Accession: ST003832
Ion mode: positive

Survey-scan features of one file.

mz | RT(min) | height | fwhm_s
182.190 | 0.90 | 1.0e5 | 65
788.542 | 1.44 | 3.8e5 | 20
812.543 | 1.44 | 3.4e5 | 15
836.542 | 1.44 | 3.1e5 | 18
90.064 | 1.44 | 1.8e5 | 15
884.542 | 1.44 | 1.2e5 | 9
816.577 | 1.44 | 1.1e5 | 11
909.545 | 1.44 | 9.2e4 | 6
887.563 | 1.47 | 4.2e5 | 12
840.573 | 1.47 | 2.8e5 | 18
762.528 | 1.47 | 2.5e5 | 20
943.419 | 1.47 | 2.4e5 | 9
886.402 | 1.47 | 2.2e5 | 8
625.518 | 1.47 | 2.0e5 | 12
84.506 | 1.47 | 1.7e5 | 20
577.519 | 1.47 | 1.7e5 | 17
885.547 | 1.47 | 1.7e5 | 11
776.553 | 1.47 | 1.6e5 | 18
603.535 | 1.47 | 1.4e5 | 24
663.454 | 1.49 | 3.8e5 | 12
902.575 | 1.49 | 3.7e5 | 20
818.604 | 1.49 | 3.6e5 | 23
814.560 | 1.49 | 2.7e5 | 11
882.602 | 1.49 | 2.5e5 | 18
87.062 | 1.49 | 2.5e5 | 6
84.396 | 1.49 | 1.9e5 | 9
628.193 | 1.49 | 1.8e5 | 15
748.524 | 1.49 | 1.7e5 | 23
721.505 | 1.49 | 1.5e5 | 11
441.788 | 1.49 | 1.3e5 | 18
90.289 | 1.49 | 1.2e5 | 9
520.509 | 1.49 | 1.0e5 | 33
927.425 | 1.49 | 9.2e4 | 8
780.588 | 1.52 | 3.8e5 | 36
824.649 | 1.52 | 3.6e5 | 15
351.243 | 1.52 | 2.8e5 | 15
824.616 | 1.52 | 2.8e5 | 17
680.478 | 1.52 | 2.6e5 | 18
538.520 | 1.52 | 2.6e5 | 20
125.000 | 1.52 | 2.2e5 | 35
92.508 | 1.52 | 2.1e5 | 20
842.660 | 1.52 | 2.0e5 | 24
884.614 | 1.52 | 2.0e5 | 17
554.176 | 1.52 | 1.8e5 | 11
730.572 | 1.52 | 1.8e5 | 41
684.202 | 1.52 | 1.7e5 | 12
371.101 | 1.52 | 1.7e5 | 11
886.627 | 1.52 | 1.6e5 | 14
878.568 | 1.52 | 1.5e5 | 20
717.526 | 1.52 | 1.5e5 | 8
89.618 | 1.52 | 1.5e5 | 14
605.550 | 1.52 | 1.5e5 | 17
81.392 | 1.52 | 1.5e5 | 36
890.660 | 1.52 | 1.4e5 | 17
846.599 | 1.52 | 1.4e5 | 11
818.639 | 1.52 | 1.2e5 | 18
86.950 | 1.52 | 1.2e5 | 24
442.290 | 1.52 | 1.2e5 | 11
728.555 | 1.52 | 1.1e5 | 17
92.620 | 1.52 | 1.1e5 | 8
83.617 | 1.52 | 8.7e4 | 38
89.952 | 1.52 | 8.4e4 | 39
776.231 | 1.52 | 8.0e4 | 6
89.953 | 1.54 | 3.7e5 | 18
90.177 | 1.54 | 3.7e5 | 17
87.175 | 1.54 | 3.0e5 | 21
449.337 | 1.54 | 2.9e5 | 12
87.734 | 1.54 | 2.9e5 | 15
760.511 | 1.54 | 2.8e5 | 23
791.623 | 1.54 | 2.7e5 | 38
88.512 | 1.54 | 2.4e5 | 18
78.174 | 1.54 | 2.3e5 | 8
880.587 | 1.54 | 2.3e5 | 20
760.655 | 1.54 | 2.2e5 | 15
760.525 | 1.54 | 2.0e5 | 15
87.286 | 1.54 | 2.0e5 | 12
88.288 | 1.54 | 1.9e5 | 18
84.731 | 1.54 | 1.9e5 | 23
85.398 | 1.54 | 1.8e5 | 23
820.583 | 1.54 | 1.8e5 | 21
300.198 | 1.54 | 1.7e5 | 17
92.956 | 1.54 | 1.7e5 | 15
813.547 | 1.54 | 1.6e5 | 18
92.732 | 1.54 | 1.6e5 | 11
674.285 | 1.54 | 1.6e5 | 14
78.503 | 1.54 | 1.5e5 | 8
79.840 | 1.54 | 1.5e5 | 9
691.545 | 1.54 | 1.5e5 | 14
85.394 | 1.54 | 1.4e5 | 11
526.362 | 1.54 | 1.4e5 | 11
82.951 | 1.54 | 1.3e5 | 18
92.284 | 1.54 | 1.2e5 | 18
447.347 | 1.54 | 1.2e5 | 17
88.624 | 1.54 | 1.2e5 | 11
764.558 | 1.54 | 1.1e5 | 23
83.066 | 1.54 | 1.0e5 | 23
90.401 | 1.54 | 9.7e4 | 21
556.441 | 1.54 | 9.7e4 | 11
496.421 | 1.54 | 9.1e4 | 35
92.844 | 1.54 | 8.7e4 | 14
85.174 | 1.54 | 8.2e4 | 12
637.304 | 1.54 | 7.9e4 | 17
93.068 | 1.54 | 7.8e4 | 17
844.653 | 1.54 | 7.7e4 | 14
85.170 | 1.54 | 7.4e4 | 15
95.399 | 1.54 | 6.8e4 | 9
86.066 | 1.54 | 6.7e4 | 15
88.064 | 1.54 | 6.7e4 | 6
82.727 | 1.54 | 6.4e4 | 12
94.951 | 1.54 | 6.4e4 | 11
80.502 | 1.54 | 6.2e4 | 14
863.629 | 1.57 | 3.8e5 | 32
740.522 | 1.57 | 3.8e5 | 17
81.505 | 1.57 | 3.8e5 | 23
720.551 | 1.57 | 3.0e5 | 27
822.599 | 1.57 | 3.0e5 | 24
87.397 | 1.57 | 2.4e5 | 11
702.212 | 1.57 | 1.5e5 | 14
883.603 | 1.57 | 1.5e5 | 15
81.618 | 1.57 | 1.2e5 | 20
463.130 | 1.57 | 1.1e5 | 9
87.621 | 1.57 | 1.1e5 | 18
78.285 | 1.57 | 1.0e5 | 6
190.144 | 1.57 | 8.5e4 | 27
85.842 | 1.57 | 8.4e4 | 26
424.363 | 1.57 | 8.2e4 | 26
81.617 | 1.57 | 7.7e4 | 27
95.175 | 1.57 | 7.4e4 | 15
85.505 | 1.57 | 7.3e4 | 33
83.062 | 1.57 | 6.5e4 | 14
90.176 | 1.57 | 6.5e4 | 11
84.060 | 1.57 | 6.2e4 | 12
782.598 | 1.59 | 3.5e5 | 27
84.507 | 1.59 | 3.4e5 | 35
771.569 | 1.59 | 3.1e5 | 29
864.645 | 1.59 | 3.1e5 | 26
811.667 | 1.59 | 3.0e5 | 32
742.573 | 1.59 | 2.4e5 | 21
184.069 | 1.59 | 1.9e5 | 24
778.536 | 1.59 | 1.8e5 | 26
84.618 | 1.59 | 1.7e5 | 38
728.521 | 1.59 | 1.7e5 | 20
89.840 | 1.59 | 1.6e5 | 26
482.405 | 1.59 | 1.5e5 | 11
738.542 | 1.59 | 1.4e5 | 24
87.509 | 1.59 | 1.3e5 | 36
444.379 | 1.59 | 1.3e5 | 12
84.283 | 1.59 | 1.3e5 | 35
888.644 | 1.59 | 1.2e5 | 17
526.431 | 1.59 | 1.2e5 | 17
695.357 | 1.59 | 1.1e5 | 11
692.522 | 1.59 | 1.1e5 | 14
729.590 | 1.59 | 1.1e5 | 36
892.677 | 1.59 | 1.0e5 | 20
468.389 | 1.59 | 9.8e4 | 41
785.650 | 1.59 | 9.5e4 | 29
81.504 | 1.59 | 9.1e4 | 39
92.620 | 1.59 | 9.1e4 | 17
223.063 | 1.59 | 9.0e4 | 20
864.575 | 1.59 | 8.8e4 | 39
502.340 | 1.59 | 8.8e4 | 18
86.727 | 1.59 | 8.0e4 | 23
818.570 | 1.59 | 8.0e4 | 15
795.571 | 1.62 | 3.6e5 | 27
778.573 | 1.62 | 3.2e5 | 35
463.364 | 1.62 | 1.5e5 | 9
369.351 | 1.62 | 1.5e5 | 38
78.503 | 1.62 | 1.4e5 | 9
650.439 | 1.62 | 1.3e5 | 11
866.660 | 1.62 | 1.2e5 | 21
383.217 | 1.62 | 1.2e5 | 12
786.538 | 1.62 | 1.1e5 | 9
870.693 | 1.62 | 1.1e5 | 36
277.200 | 1.62 | 1.1e5 | 9
843.664 | 1.62 | 1.0e5 | 35
842.586 | 1.62 | 1.0e5 | 42
90.514 | 1.62 | 8.6e4 | 24
488.325 | 1.62 | 7.1e4 | 12
82.731 | 1.62 | 6.7e4 | 20
78.174 | 1.64 | 3.9e5 | 23
380.330 | 1.64 | 3.6e5 | 23
678.505 | 1.64 | 3.4e5 | 18
690.541 | 1.64 | 2.5e5 | 21
742.537 | 1.64 | 2.5e5 | 32
776.580 | 1.64 | 2.5e5 | 18
530.288 | 1.64 | 2.5e5 | 33
716.522 | 1.64 | 2.2e5 | 24
362.758 | 1.64 | 2.1e5 | 18
731.604 | 1.64 | 2.0e5 | 32
749.620 | 1.64 | 1.8e5 | 38
740.557 | 1.64 | 1.7e5 | 18
79.840 | 1.64 | 1.7e5 | 12
828.552 | 1.64 | 1.5e5 | 20
392.254 | 1.64 | 1.5e5 | 18
722.510 | 1.64 | 1.5e5 | 17
749.529 | 1.64 | 1.5e5 | 18
85.394 | 1.64 | 1.5e5 | 9
275.112 | 1.64 | 1.2e5 | 15
81.170 | 1.64 | 1.1e5 | 21
389.111 | 1.64 | 1.0e5 | 15
